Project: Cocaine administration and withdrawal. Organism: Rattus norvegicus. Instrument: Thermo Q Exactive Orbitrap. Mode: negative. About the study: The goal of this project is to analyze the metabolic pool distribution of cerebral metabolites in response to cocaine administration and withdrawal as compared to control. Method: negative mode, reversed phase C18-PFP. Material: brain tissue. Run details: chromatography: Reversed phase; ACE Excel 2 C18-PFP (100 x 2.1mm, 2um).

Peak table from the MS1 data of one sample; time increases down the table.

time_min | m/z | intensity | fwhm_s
0.79 | 869.0 | 5.7e3 | 4
0.80 | 316.1 | 4.0e4 | 3
0.80 | 278.1 | 1.9e4 | 2
0.80 | 528.0 | 1.9e4 | 2
0.80 | 251.1 | 1.8e4 | 2
0.80 | 372.1 | 1.5e4 | 3
0.80 | 478.9 | 1.4e4 | 1
0.80 | 648.1 | 1.2e4 | 2
0.80 | 527.1 | 1.1e4 | 2
0.80 | 242.1 | 8.7e3 | 2
0.80 | 538.2 | 7.4e3 | 3
0.80 | 767.2 | 7.0e3 | 3
0.80 | 518.0 | 5.9e3 | 3
0.80 | 230.1 | 5.0e3 | 3
0.81 | 299.1 | 4.5e4 | 2
0.81 | 531.8 | 2.6e4 | 2
0.81 | 448.2 | 1.8e4 | 2
0.81 | 274.1 | 1.3e4 | 3
0.81 | 529.1 | 1.1e4 | 2
0.81 | 259.1 | 1.0e4 | 3
0.81 | 492.8 | 8.9e3 | 3
0.81 | 464.2 | 8.6e3 | 2
0.81 | 545.2 | 7.8e3 | 2
0.81 | 196.1 | 7.7e3 | 3
0.81 | 160.1 | 6.7e3 | 2
0.81 | 289.1 | 5.8e3 | 2
0.81 | 466.2 | 5.4e3 | 2
0.81 | 275.1 | 5.4e3 | 2
0.81 | 441.1 | 5.2e3 | 2
0.81 | 610.1 | 5.2e3 | 3
0.81 | 756.9 | 3.5e4 | 3
0.81 | 239.2 | 1.4e4 | 2
0.81 | 756.2 | 1.4e4 | 3
0.81 | 351.1 | 1.4e4 | 2
0.81 | 264.1 | 1.1e4 | 4
0.81 | 605.1 | 1.0e4 | 3
0.81 | 216.1 | 1.0e4 | 2
0.81 | 470.1 | 1.0e4 | 3
0.81 | 296.1 | 8.8e3 | 2
0.81 | 313.1 | 8.0e3 | 3
0.81 | 267.1 | 7.5e3 | 2
0.81 | 469.2 | 7.4e3 | 4
0.81 | 262.0 | 6.7e3 | 2
0.81 | 407.3 | 6.4e3 | 2
0.81 | 471.1 | 6.1e3 | 2
0.81 | 795.0 | 6.0e3 | 2
0.82 | 435.1 | 6.7e3 | 2
0.82 | 714.2 | 5.6e3 | 5
0.82 | 86.0 | 5.1e3 | 3
0.83 | 335.2 | 2.2e4 | 3
0.83 | 256.2 | 2.1e4 | 3
0.83 | 485.0 | 1.5e4 | 3
0.83 | 85.0 | 5.9e3 | 3
0.83 | 425.1 | 2.5e4 | 4
0.83 | 839.3 | 8.8e3 | 3
0.84 | 718.9 | 6.7e3 | 4
0.84 | 201.2 | 6.7e3 | 4
0.84 | 760.1 | 5.1e3 | 4
0.85 | 383.2 | 2.5e4 | 3
0.86 | 892.8 | 1.2e4 | 2
0.86 | 705.3 | 7.6e3 | 3
0.86 | 743.1 | 6.6e3 | 3
0.86 | 197.1 | 5.3e4 | 2
0.86 | 601.2 | 1.9e4 | 7
0.86 | 620.0 | 1.4e4 | 2
0.86 | 701.1 | 1.4e4 | 2
0.86 | 181.1 | 8.3e3 | 2
0.86 | 672.2 | 7.6e3 | 2
0.86 | 297.2 | 5.7e3 | 3
0.86 | 334.2 | 5.4e3 | 2
0.87 | 194.1 | 1.1e4 | 6
0.87 | 700.3 | 1.0e4 | 2
0.87 | 196.3 | 9.3e3 | 3
0.88 | 321.1 | 9.8e3 | 2
0.88 | 683.1 | 9.0e3 | 2
0.88 | 292.2 | 5.2e3 | 2
0.89 | 222.1 | 3.1e4 | 2
0.89 | 236.1 | 9.3e3 | 2
0.90 | 215.1 | 1.2e4 | 2
0.90 | 206.0 | 6.3e3 | 2
0.90 | 276.1 | 6.1e3 | 2
0.91 | 359.1 | 2.0e4 | 3
0.91 | 647.0 | 1.2e4 | 2
0.92 | 235.1 | 4.3e4 | 2
0.93 | 387.0 | 2.6e4 | 2
0.93 | 262.1 | 2.2e4 | 2
0.93 | 455.9 | 1.4e4 | 2
0.93 | 414.0 | 1.2e4 | 2
0.93 | 172.1 | 9.2e3 | 2
0.93 | 237.1 | 5.1e3 | 4
0.94 | 839.2 | 8.1e3 | 4
0.94 | 178.0 | 5.3e3 | 2
0.94 | 382.1 | 5.3e4 | 2
0.94 | 710.9 | 1.7e4 | 4
0.94 | 605.0 | 1.7e4 | 2
0.94 | 763.2 | 1.3e4 | 10
0.94 | 545.3 | 9.9e3 | 2
0.94 | 587.1 | 7.5e3 | 3
0.94 | 332.2 | 5.7e3 | 3
0.95 | 318.2 | 6.0e3 | 3
0.98 | 831.1 | 1.2e4 | 3
0.98 | 461.1 | 8.1e3 | 4
0.98 | 196.0 | 1.0e4 | 2
0.98 | 222.1 | 8.1e3 | 2
0.98 | 513.2 | 6.8e3 | 3
0.98 | 333.2 | 6.0e3 | 2
0.98 | 612.1 | 6.0e3 | 2
0.99 | 346.2 | 7.8e3 | 2
1.00 | 265.2 | 9.0e3 | 2
1.01 | 205.1 | 7.9e3 | 3
1.02 | 867.1 | 4.1e4 | 3
1.02 | 710.9 | 1.5e4 | 4
1.02 | 949.2 | 1.5e4 | 2
1.02 | 605.0 | 9.9e3 | 3
1.02 | 187.1 | 8.6e3 | 3
1.02 | 853.0 | 7.3e3 | 2
1.03 | 201.1 | 4.6e4 | 6
1.03 | 971.2 | 3.7e4 | 2
1.03 | 357.1 | 1.6e4 | 2
1.03 | 245.1 | 1.6e4 | 2
1.03 | 589.1 | 9.3e3 | 2
1.03 | 647.1 | 7.3e3 | 3
1.04 | 193.1 | 3.0e4 | 2
1.04 | 487.0 | 1.8e4 | 2
1.04 | 847.2 | 8.5e3 | 2
1.04 | 611.1 | 5.8e3 | 2
1.05 | 111.0 | 1.3e4 | 3
1.05 | 909.0 | 5.7e3 | 3
1.05 | 372.1 | 2.3e4 | 2
1.06 | 243.1 | 2.3e4 | 3
1.06 | 255.1 | 2.0e4 | 3
1.07 | 192.0 | 1.4e4 | 2
1.07 | 249.1 | 1.2e4 | 2
1.07 | 342.2 | 1.1e4 | 2
1.07 | 321.2 | 5.4e3 | 3
1.07 | 367.1 | 5.2e3 | 2
1.08 | 817.0 | 4.2e4 | 2
1.08 | 154.0 | 1.5e4 | 2
1.08 | 407.1 | 1.4e4 | 2
1.08 | 310.2 | 1.0e4 | 2
1.08 | 167.1 | 8.4e3 | 2
1.08 | 331.1 | 8.1e3 | 2
1.08 | 445.2 | 7.9e3 | 2
1.08 | 820.1 | 7.5e3 | 2
1.08 | 318.3 | 7.0e3 | 2
1.09 | 631.1 | 5.3e4 | 2
1.09 | 729.0 | 1.6e4 | 2
1.09 | 299.2 | 1.5e4 | 2
1.09 | 196.1 | 1.2e4 | 2
1.09 | 300.1 | 1.1e4 | 2
1.09 | 259.2 | 9.5e3 | 2
1.09 | 217.1 | 8.8e3 | 4
1.09 | 630.1 | 8.4e3 | 2
1.09 | 345.2 | 7.0e3 | 2
1.09 | 497.2 | 6.3e3 | 2
1.09 | 197.1 | 6.2e3 | 3
1.09 | 477.2 | 6.2e3 | 2
1.09 | 628.1 | 2.0e4 | 2
1.09 | 230.1 | 1.5e4 | 2
1.09 | 925.2 | 1.4e4 | 12
1.09 | 262.1 | 7.1e3 | 2
1.10 | 976.1 | 4.3e4 | 2
1.10 | 357.1 | 4.1e4 | 3
1.10 | 397.2 | 1.1e4 | 2
1.10 | 975.5 | 7.7e3 | 2
1.10 | 256.1 | 5.5e3 | 4
1.10 | 177.0 | 5.1e3 | 2
1.11 | 413.2 | 2.2e4 | 6
1.11 | 245.1 | 9.7e3 | 2
1.11 | 405.1 | 8.7e3 | 2
1.11 | 872.4 | 7.3e3 | 3
1.12 | 872.9 | 1.3e4 | 3
1.12 | 145.1 | 7.7e3 | 3
1.12 | 402.1 | 6.1e3 | 2
1.13 | 253.0 | 3.5e4 | 3
1.13 | 121.0 | 2.5e4 | 4
1.13 | 271.1 | 1.1e4 | 3
1.13 | 507.1 | 5.9e3 | 3
1.13 | 122.0 | 4.8e4 | 2
1.13 | 242.0 | 9.4e3 | 2
1.14 | 254.1 | 1.4e4 | 3
1.14 | 767.0 | 1.3e4 | 5
1.14 | 749.1 | 7.9e3 | 3
1.14 | 865.0 | 6.1e3 | 8
1.15 | 165.0 | 1.8e4 | 4
1.16 | 183.0 | 2.1e4 | 5
1.17 | 849.1 | 7.5e3 | 7
1.18 | 299.1 | 3.6e4 | 2
1.20 | 552.9 | 8.7e3 | 3
1.20 | 114.1 | 5.4e3 | 6
1.20 | 276.1 | 2.0e4 | 5
1.20 | 233.1 | 1.3e4 | 2
1.20 | 322.2 | 8.6e3 | 2
1.20 | 553.1 | 7.6e3 | 3
1.21 | 286.0 | 1.8e4 | 2
1.22 | 577.3 | 2.5e4 | 3
1.24 | 926.3 | 5.5e3 | 11
1.24 | 996.1 | 2.9e4 | 2
1.24 | 135.0 | 2.8e4 | 3
1.24 | 963.0 | 2.4e4 | 2
